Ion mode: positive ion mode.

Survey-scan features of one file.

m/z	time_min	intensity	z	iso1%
158.962	10.00	4.4e1	-	-
140.991	10.00	9.9e1	-	-
140.951	10.00	5.4e1	-	-
178.988	10.00	4.3e1	-	-
100.961	10.00	3.6e1	-	-
100.957	10.01	3.6e1	-	-
191.179	10.02	6.5e1	-	-
111.118	10.04	5.5e1	-	-
137.965	10.04	5.2e1	-	-
135.117	10.04	4.5e1	-	-
337.232	10.05	3.6e1	-	-
253.216	10.05	1.3e2	-	-
142.989	10.05	3.7e1	-	-
367.144	10.06	3.9e1	-	-
147.936	10.07	9.9e1	-	-
621.276	10.09	6.0e1	-	-
253.215	10.12	1.4e2	-	-
243.885	10.15	7.2e1	-	-
158.962	10.16	4.4e1	-	-
141.984	10.16	4.0e1	-	-
178.988	10.18	3.6e1	-	-
518.320	10.19	4.8e1	-	-
142.991	10.19	3.8e1	-	-
154.967	10.21	6.3e1	-	-
316.318	10.22	6.1e1	-	-
245.883	10.23	3.4e1	-	-
209.187	10.23	3.4e1	-	-
133.975	10.24	5.1e1	-	-
621.272	10.25	5.7e1	-	-
186.981	10.26	6.8e1	-	-
100.958	10.27	3.5e1	-	-
114.961	10.27	3.5e1	-	-
318.301	10.29	5.3e1	-	-
113.015	10.29	3.5e1	-	-
101.507	10.33	9.9e1	-	-
178.989	10.33	4.1e1	-	-
213.147	10.33	4.4e1	-	-
111.520	10.34	6.8e1	-	-
139.988	10.35	7.3e1	-	-
142.991	10.35	3.7e1	-	-
177.054	10.37	6.1e1	-	-
316.323	10.37	5.7e1	-	-
133.978	10.38	4.4e1	-	-
622.278	10.39	5.4e1	-	-
476.275	10.43	3.9e1	-	-
518.323	10.44	8.4e1	-	-
114.957	10.44	4.3e1	-	-
158.964	10.45	4.5e1	-	-
158.959	10.46	3.4e1	-	-
245.880	10.48	3.5e1	-	-
181.121	10.54	3.5e1	-	-
114.958	10.55	3.8e1	-	-
141.985	10.56	3.4e1	-	-
147.934	10.59	1.0e2	-	-
142.990	10.60	5.6e1	-	-
243.885	10.60	7.6e1	-	-
140.953	10.62	6.5e1	-	-
245.881	10.63	3.4e1	-	-
133.975	10.64	5.6e1	-	-
125.966	10.68	4.3e1	-	-
177.055	10.69	6.4e1	-	-
141.982	10.69	3.9e1	-	-
186.981	10.70	7.6e1	-	-
111.520	10.71	5.1e1	-	-
113.016	10.71	3.5e1	-	-
140.994	10.72	9.7e1	-	-
178.991	10.72	3.4e1	-	-
243.883	10.77	7.9e1	-	-
114.959	10.77	3.7e1	-	-
397.383	10.77	3.7e1	-	-
113.964	10.78	4.3e1	-	-
100.960	10.78	3.9e1	-	-
141.960	10.79	3.7e1	-	-
140.989	10.82	1.0e2	-	-
408.262	10.83	4.8e1	1	40
672.281	10.83	3.9e1	-	-
178.990	10.83	3.8e1	-	-
186.981	10.84	7.2e1	-	-
518.327	10.86	4.6e1	-	-
140.996	10.88	7.2e1	-	-
133.933	10.88	3.4e1	-	-
408.264	10.89	4.1e1	-	-
125.963	10.89	3.8e1	-	-
147.934	10.90	9.0e1	-	-
245.882	10.91	3.9e1	-	-
158.960	10.93	3.8e1	-	-
243.886	10.96	8.4e1	-	-
125.966	10.97	3.9e1	-	-
140.994	10.98	9.2e1	-	-
245.878	10.98	4.6e1	-	-
149.024	10.99	5.1e1	-	-
141.957	10.99	3.6e1	-	-
391.273	11.00	4.1e1	-	-
140.989	11.01	1.1e2	-	-
142.990	11.02	4.7e1	-	-
133.931	11.03	3.8e1	-	-
133.976	11.04	5.9e1	-	-
689.299	11.04	4.2e1	-	-
245.882	11.10	5.3e1	-	-
243.882	11.11	8.5e1	-	-
705.304	11.15	5.6e1	-	-
689.295	11.15	3.7e1	-	-
391.280	11.15	3.6e1	-	-
478.289	11.18	5.7e1	-	-
408.264	11.19	5.0e1	-	-
142.991	11.19	3.9e1	-	-
391.270	11.19	3.8e1	-	-
673.306	11.21	8.8e1	-	-
100.961	11.21	3.8e1	-	-
520.338	11.22	8.3e1	1	34
147.933	11.23	9.4e1	-	-
139.988	11.26	8.0e1	-	-
397.376	11.26	6.8e1	-	-
457.173	11.26	6.4e1	-	-
391.273	11.26	3.6e1	-	-
478.294	11.27	5.5e1	-	-
408.267	11.27	4.8e1	-	-
137.965	11.29	4.5e1	-	-
245.882	11.30	4.1e1	-	-
701.312	11.32	7.3e1	-	-
397.382	11.32	6.2e1	-	-
149.023	11.32	4.6e1	-	-
141.984	11.32	4.2e1	-	-
145.955	11.34	9.6e1	-	-
672.317	11.36	8.7e1	-	-
391.272	11.37	3.5e1	-	-
114.958	11.39	3.9e1	-	-
478.298	11.41	4.3e1	-	-
147.934	11.42	9.6e1	-	-
177.054	11.42	6.2e1	-	-
140.953	11.42	5.3e1	-	-
457.174	11.43	7.3e1	-	-
701.316	11.44	9.5e1	1	47
700.307	11.44	6.1e1	-	-
149.931	11.45	8.2e1	-	-
669.289	11.45	4.4e1	-	-
397.382	11.47	8.5e1	-	-
154.967	11.47	5.7e1	-	-
613.418	11.48	4.8e1	-	-
141.984	11.48	3.8e1	-	-
142.991	11.51	4.0e1	-	-
705.306	11.51	3.5e1	-	-
142.987	11.52	4.3e1	-	-
140.994	11.53	8.5e1	-	-
700.313	11.53	5.8e1	-	-
669.285	11.57	4.4e1	-	-
613.409	11.63	6.3e1	-	-
114.958	11.64	3.9e1	-	-
613.418	11.65	6.2e1	-	-
140.994	11.66	8.7e1	-	-
177.054	11.67	6.2e1	-	-
100.960	11.67	3.9e1	-	-
125.966	11.67	3.4e1	-	-
142.991	11.70	4.7e1	-	-
571.474	11.70	3.9e1	-	-
141.982	11.72	4.7e1	-	-
641.436	11.72	4.1e1	-	-
700.305	11.78	4.7e1	-	-
112.517	11.81	3.7e1	-	-
182.962	11.81	1.1e2	-	-
427.203	11.81	5.2e1	-	-
114.958	11.82	3.6e1	-	-
140.952	11.83	4.9e1	-	-
154.967	11.85	5.3e1	-	-
454.288	11.86	5.5e1	-	-
501.357	11.86	3.5e1	-	-
454.292	11.87	5.9e1	-	-
428.205	11.87	4.1e1	-	-
427.707	11.87	3.6e1	-	-
775.462	11.90	5.8e1	-	-
496.338	11.91	1.1e2	-	-
614.416	11.91	9.6e1	-	-
427.206	11.91	7.0e1	-	-
599.427	11.91	6.3e1	-	-
417.181	11.92	5.1e1	-	-
186.981	11.93	7.1e1	-	-
277.181	11.93	6.6e1	-	-
177.056	11.93	5.7e1	-	-
142.991	11.93	4.3e1	-	-
149.026	11.94	3.9e1	-	-
416.185	11.95	6.5e1	2	58
140.952	11.96	5.3e1	-	-
277.177	11.97	7.5e1	-	-
719.297	11.97	3.8e1	-	-
243.883	11.98	1.1e2	-	-
139.988	11.99	1.0e2	-	-
703.293	11.99	3.5e1	-	-
417.190	12.00	4.2e1	1	42
186.979	12.02	6.0e1	-	-
398.383	12.02	3.4e1	-	-
674.287	12.04	3.8e1	-	-
671.266	12.05	5.0e1	-	-
631.413	12.05	3.4e1	-	-
615.412	12.06	5.0e1	-	-
703.291	12.06	4.5e1	1	56
142.989	12.07	3.5e1	-	-
522.248	12.08	5.6e1	-	-
701.288	12.08	4.2e1	-	-
245.879	12.11	6.1e1	-	-
775.455	12.11	4.4e1	-	-
